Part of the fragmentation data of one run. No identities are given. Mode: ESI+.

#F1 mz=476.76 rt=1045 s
strong (>30%): 410.473 467.205
medium (5-30%): 411.112 439.774 458.192
weak (<5%): 239.146 345.067 363.150 370.205 404.325 419.702 420.415 431.156 453.303

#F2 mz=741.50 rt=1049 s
strong (>30%): 484.326 669.266 687.224 705.343 722.617 723.306
medium (5-30%): 485.433 584.350 585.540 650.823 704.514 709.554 724.231 724.855

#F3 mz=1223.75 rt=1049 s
strong (>30%): 1112.667 1179.625 1180.656 1205.630 1206.627
medium (5-30%): 945.543 1066.566 1113.630 1151.698 1152.615 1193.646 1194.773 1195.719 1196.746

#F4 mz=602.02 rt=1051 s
strong (>30%): 592.587
medium (5-30%): 408.175 449.189 498.306 578.114 579.043 583.603 587.343
weak (<5%): 431.124 450.297 477.191 497.497 499.384 528.486

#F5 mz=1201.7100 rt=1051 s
strong (>30%): 1183.707
medium (5-30%): 1157.502 1165.474 1173.476 1183.059
weak (<5%): 477.248 753.356 794.353 840.454 905.415 935.440 953.503 1072.497 1139.443

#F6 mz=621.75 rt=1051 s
strong (>30%): 612.053
medium (5-30%): 520.339 533.497 542.303 565.579 599.092 604.296 613.162
weak (<5%): 482.526 534.440 543.672 556.440 603.643 605.931

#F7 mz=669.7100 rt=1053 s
strong (>30%): 243.097 287.137 331.178 419.298 435.206 557.422 597.431
medium (5-30%): 271.189 347.281 375.308 391.287 420.407 463.338 598.365

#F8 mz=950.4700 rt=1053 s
strong (>30%): 474.218 837.340
medium (5-30%): 289.165 361.281 402.301 443.392 475.201 477.155 674.275 787.250 805.494 860.281 878.302 932.468

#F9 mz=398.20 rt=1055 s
strong (>30%): 293.841 296.725 369.163 371.424 380.242 381.053 389.246
medium (5-30%): 282.065 333.179 364.391 367.146 372.306 383.965 389.981

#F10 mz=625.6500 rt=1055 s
strong (>30%): 287.262 375.263 391.252 513.297 553.283
medium (5-30%): 198.994 243.101 271.158 303.190 331.225 347.243 419.315 514.389 607.279

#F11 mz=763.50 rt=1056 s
strong (>30%): 655.271 673.241 691.223 709.278 727.401 745.348
medium (5-30%): 393.265 407.281 619.392 637.310 708.642 726.731 744.649 746.600

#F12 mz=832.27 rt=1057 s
strong (>30%): 453.208 566.356 813.358 814.505
medium (5-30%): 517.301 575.424 581.207 605.555 661.305 688.305 787.657 795.601 796.585 800.334

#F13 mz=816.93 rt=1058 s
strong (>30%): 797.898 798.576 799.485
medium (5-30%): 627.967 644.415 649.753 669.564 690.472 744.375 756.606 757.673 763.528 780.312 781.403

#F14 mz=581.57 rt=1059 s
strong (>30%): 243.141 331.194 347.238 469.382 509.295
medium (5-30%): 199.020 259.171 271.196 287.192 315.262 375.292 470.418 510.277 529.066

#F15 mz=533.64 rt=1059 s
strong (>30%): 516.294
medium (5-30%): 322.073 393.257 489.360 515.525 524.636
weak (<5%): 287.218 291.108 304.741 418.733 446.420 474.142 476.244 498.303

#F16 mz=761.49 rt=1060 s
strong (>30%): 671.291 707.252 725.351 743.443
medium (5-30%): 349.291 393.346 505.351 635.374 653.225 689.267 696.479 724.665 742.737 744.659

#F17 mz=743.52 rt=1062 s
strong (>30%): 671.361 688.125 689.221 706.393 707.319 724.296 725.274
medium (5-30%): 635.336 652.259 653.237 670.306
weak (<5%): 669.494 705.577 726.183

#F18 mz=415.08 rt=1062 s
strong (>30%): 344.972 357.158 396.279 397.276 405.978
medium (5-30%): 144.955 222.913 294.337 301.150 357.769 371.337 387.312 387.952 400.357

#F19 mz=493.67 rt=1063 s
strong (>30%): 381.213
medium (5-30%): 154.971 171.051 199.108 215.054 243.081 259.207 287.231 382.330 421.363
weak (<5%): 244.232 401.360 422.335 475.221

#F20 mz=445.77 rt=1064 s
strong (>30%): 427.286 428.161 429.065 436.136
medium (5-30%): 261.236 274.255 305.331 324.316 340.337 346.913 382.464 389.154 401.453 430.293

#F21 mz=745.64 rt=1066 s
strong (>30%): 655.381 673.217 691.336 709.287 726.510 727.325
medium (5-30%): 619.287 637.454 654.554 672.495 690.397 708.537 728.396
weak (<5%): 351.374

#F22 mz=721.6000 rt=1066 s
strong (>30%): 493.370 677.371 685.445 703.376
medium (5-30%): 243.059 375.424 391.411 465.345 494.278 495.401 647.502 648.336 675.319 702.425

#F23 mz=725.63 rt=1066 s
strong (>30%): 671.235 689.345 707.213
medium (5-30%): 653.297 708.292
weak (<5%): 569.496 570.389 581.703 635.460 652.323 681.046 682.379 688.592 709.346

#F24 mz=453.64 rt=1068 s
strong (>30%): 366.225 435.253
medium (5-30%): 348.139 367.369 436.293
weak (<5%): 209.091 227.073 320.265 349.229 373.378 391.322 392.446 423.479

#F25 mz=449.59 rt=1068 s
strong (>30%): 337.212
medium (5-30%): 198.923 215.156 243.094 338.243
weak (<5%): 155.906 170.936 185.911 200.128 377.181 378.264 431.144 440.192 441.386

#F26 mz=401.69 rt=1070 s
strong (>30%): 374.427
medium (5-30%): 318.343 327.179 336.130 352.684 365.429 392.405
weak (<5%): 296.283 316.281 325.303 327.910 334.345 336.773 382.890

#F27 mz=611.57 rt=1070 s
strong (>30%): 567.433 568.369
medium (5-30%): 537.334 538.349 539.382 549.364 551.332 565.359 566.590 593.305
weak (<5%): 494.399 550.374 552.411 579.243

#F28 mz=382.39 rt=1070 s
strong (>30%): 191.070 315.864 316.890 364.451
medium (5-30%): 144.069 203.005 255.321 256.188 292.089 307.858 347.049 366.434 374.418 380.460

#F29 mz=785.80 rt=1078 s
strong (>30%): 767.663 768.700
medium (5-30%): 655.543 673.568 674.628 749.603 767.037
weak (<5%): 656.704 723.717 750.752

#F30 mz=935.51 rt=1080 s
strong (>30%): 545.166 575.206 625.272 744.275 760.371 788.282 806.397 807.482 891.451 917.412 918.535
medium (5-30%): 597.378 789.367 892.339

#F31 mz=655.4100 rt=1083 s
strong (>30%): 601.510 636.814 637.431
medium (5-30%): 431.293 551.165 566.902 568.573 595.475 611.432 619.219 620.070 623.061 638.320 645.840

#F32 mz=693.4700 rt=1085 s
strong (>30%): 437.209 467.332 675.288
medium (5-30%): 227.120 229.100 327.058 363.063 419.227 455.265 520.917 539.510 595.476 656.934 674.588

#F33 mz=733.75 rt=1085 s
strong (>30%): 507.362
medium (5-30%): 477.093 478.258 495.082 508.398 579.168 715.323
weak (<5%): 269.192 496.049 561.236 580.178 696.917 714.526 716.389

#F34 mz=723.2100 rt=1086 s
strong (>30%): 566.268 677.244 686.591 687.364 704.559 705.549
medium (5-30%): 336.368 466.093 476.875 561.454 668.453 669.357 672.934 678.319

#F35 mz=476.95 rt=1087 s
strong (>30%): 467.151
medium (5-30%): 296.157 329.224 380.670 402.990 411.865 439.895 453.343 454.373 467.828
weak (<5%): 330.229 401.819 404.196 458.364

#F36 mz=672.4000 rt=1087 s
strong (>30%): 613.473 641.303 653.340 654.583
medium (5-30%): 330.855 403.402 517.500 558.229 597.562 612.395 635.345 636.748 640.286 655.533

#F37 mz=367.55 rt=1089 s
strong (>30%): 297.370 298.252 349.276
medium (5-30%): 113.022 131.106 223.929 251.251 285.316 287.211 289.794 310.319 326.381 335.290 358.180

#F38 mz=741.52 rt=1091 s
strong (>30%): 687.311 705.204 723.314
medium (5-30%): 669.251 722.568 724.540
weak (<5%): 480.309 497.083 497.948 573.288 585.477 591.368 668.241 706.255

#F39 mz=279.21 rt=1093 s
strong (>30%): 204.884 209.176
medium (5-30%): 139.144 149.021 204.206
weak (<5%): 210.238 223.237

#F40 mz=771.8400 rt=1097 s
strong (>30%): 685.540 686.581
medium (5-30%): 271.200 287.264 331.283 419.362 435.431 479.484 507.415 508.333 523.333 645.443 699.443 753.418

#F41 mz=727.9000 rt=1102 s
strong (>30%): 641.435 642.441
medium (5-30%): 271.222 287.173 331.211 375.254 419.329 435.227 463.394 479.312 601.396 602.499 655.434 709.339

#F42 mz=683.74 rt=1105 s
strong (>30%): 597.402
medium (5-30%): 243.052 271.129 287.237 315.178 331.313 391.271 419.331 420.288 435.334 463.355 557.385 598.462 611.482

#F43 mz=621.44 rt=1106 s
strong (>30%): 531.451 549.208 567.203 585.348 603.239
medium (5-30%): 503.130 530.832
weak (<5%): 213.095 258.943 273.025 319.281 513.334 520.247 584.739

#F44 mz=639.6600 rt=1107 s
strong (>30%): 375.243 553.384 554.403
medium (5-30%): 243.057 271.152 287.304 315.227 391.290 419.481 513.379 514.403 567.339 621.335
weak (<5%): 568.426

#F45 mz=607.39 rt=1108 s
strong (>30%): 381.337 589.230
medium (5-30%): 341.062
weak (<5%): 248.922 323.059 369.043 509.517 547.373 553.315 563.711

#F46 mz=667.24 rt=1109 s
strong (>30%): 232.245 261.257 453.106 525.302 576.442 607.229 620.828 622.264 623.220 628.536 648.162 648.975 649.604 650.392

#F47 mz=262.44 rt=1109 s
strong (>30%): 78.986 80.990 92.956 95.015 107.008 121.054 135.077
medium (5-30%): 90.987 104.958 109.045 133.119 147.042 149.148 161.119

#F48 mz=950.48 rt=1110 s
strong (>30%): 474.223
medium (5-30%): 361.268 370.170 402.212 457.337 475.336 477.295 590.407 674.217 837.326 860.408 877.413 878.153 891.565

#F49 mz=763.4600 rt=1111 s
strong (>30%): 655.268 673.274 691.292 709.415 727.212 745.275
medium (5-30%): 507.442 607.495 619.579 637.321 672.665 690.650 708.725 744.615

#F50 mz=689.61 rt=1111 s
strong (>30%): 613.489 657.486
medium (5-30%): 581.519 614.502 658.565
weak (<5%): 582.523 625.392 671.323

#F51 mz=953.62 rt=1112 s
strong (>30%): 893.568 894.647
medium (5-30%): 833.602 834.703
weak (<5%): 773.603

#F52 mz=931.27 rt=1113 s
strong (>30%): 697.316 715.197 733.325 757.198 775.307 793.077 834.951 853.154 912.349 913.125
medium (5-30%): 655.134 673.294 774.588 871.411

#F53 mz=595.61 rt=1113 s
strong (>30%): 469.293 509.299 551.358
medium (5-30%): 243.242 271.259 287.194 315.301 331.203 347.208 375.368 470.431 510.364 523.328 552.376

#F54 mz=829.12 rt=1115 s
strong (>30%): 585.445 603.238 735.631 736.313 737.309
medium (5-30%): 313.303 573.196 575.391 584.697 590.590 602.497 793.192 810.293 811.278

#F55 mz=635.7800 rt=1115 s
strong (>30%): 618.157
medium (5-30%): 481.400 617.474
weak (<5%): 292.314 336.049 463.524 491.467 492.205 530.030 571.095 573.645 574.370 591.560 627.014

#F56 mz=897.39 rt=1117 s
strong (>30%): 603.151 732.071 879.344
medium (5-30%): 575.187 585.242 714.318 750.179 835.331 843.211
weak (<5%): 295.196 557.331 696.197 861.181 878.644

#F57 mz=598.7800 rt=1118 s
strong (>30%): 589.569
medium (5-30%): 397.113 415.090 524.617 525.572 526.275 547.578 548.266 562.378 575.351 576.283 580.424 584.342 584.946

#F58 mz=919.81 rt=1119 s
strong (>30%): 529.203 559.220 625.231 728.383 744.409 772.336 790.472 791.433 875.437 901.355 902.367
medium (5-30%): 560.254 597.412 876.571

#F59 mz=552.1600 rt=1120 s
strong (>30%): 425.319 465.274 525.416
medium (5-30%): 199.026 271.226 287.114 331.259 426.370 453.436 462.234 466.300 479.171 509.379 535.356

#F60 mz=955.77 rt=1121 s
strong (>30%): 894.529 895.571
medium (5-30%): 834.559 835.580 896.564
weak (<5%): 774.584 775.620 833.643 836.579

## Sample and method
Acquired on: LTQ Advantage Max spectrometer
Run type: standard
Method: LTQ Advantage Max
Dataset: Cyanobacteria, secondary metabolites
